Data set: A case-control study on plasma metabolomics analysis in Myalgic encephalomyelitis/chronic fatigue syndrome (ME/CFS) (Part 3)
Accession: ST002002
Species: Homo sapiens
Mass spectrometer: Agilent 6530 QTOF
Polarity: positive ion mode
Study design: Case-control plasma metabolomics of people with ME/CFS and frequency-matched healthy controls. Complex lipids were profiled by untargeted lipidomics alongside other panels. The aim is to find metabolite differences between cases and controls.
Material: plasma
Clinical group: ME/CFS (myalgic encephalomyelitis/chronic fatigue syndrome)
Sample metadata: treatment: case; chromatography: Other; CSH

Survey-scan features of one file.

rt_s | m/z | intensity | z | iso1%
446 | 153.137 | 4.5e3 | - | -
446 | 520.880 | 3.1e3 | - | -
446 | 390.280 | 2.3e3 | - | -
446 | 879.675 | 6.8e3 | - | -
446 | 634.611 | 4.5e3 | - | -
446 | 941.569 | 4.3e3 | - | -
446 | 921.658 | 3.3e3 | - | -
447 | 942.562 | 6.2e3 | 1 | 51
447 | 695.145 | 5.2e3 | - | -
447 | 895.642 | 2.9e3 | 1 | 70
447 | 217.107 | 2.5e3 | - | -
448 | 940.564 | 8.1e3 | - | -
448 | 837.684 | 6.5e3 | 1 | 65
448 | 880.681 | 4.5e3 | - | -
448 | 195.124 | 3.8e3 | - | -
448 | 165.114 | 3.4e3 | - | -
449 | 828.690 | 2.4e3 | - | -
449 | 829.683 | 2.2e3 | - | -
450 | 194.117 | 6.8e3 | - | -
450 | 352.246 | 2.7e3 | - | -
450 | 766.643 | 4.5e3 | - | -
450 | 205.189 | 4.0e3 | - | -
450 | 606.973 | 2.6e3 | - | -
451 | 520.886 | 3.4e3 | - | -
451 | 656.615 | 3.1e3 | - | -
451 | 254.241 | 3.1e3 | - | -
451 | 162.120 | 2.8e3 | - | -
452 | 230.138 | 3.8e3 | - | -
452 | 698.663 | 8.9e3 | 1 | 41
452 | 267.255 | 6.9e3 | 1 | 26
452 | 684.646 | 6.4e3 | 1 | 50
452 | 579.532 | 6.2e3 | - | -
452 | 566.946 | 3.4e3 | - | -
452 | 281.165 | 3.0e3 | - | -
452 | 670.627 | 2.9e3 | - | -
452 | 166.102 | 2.6e3 | - | -
453 | 614.569 | 9.7e3 | 1 | 40
453 | 352.250 | 3.2e3 | - | -
453 | 464.379 | 3.0e3 | - | -
453 | 914.465 | 2.5e3 | - | -
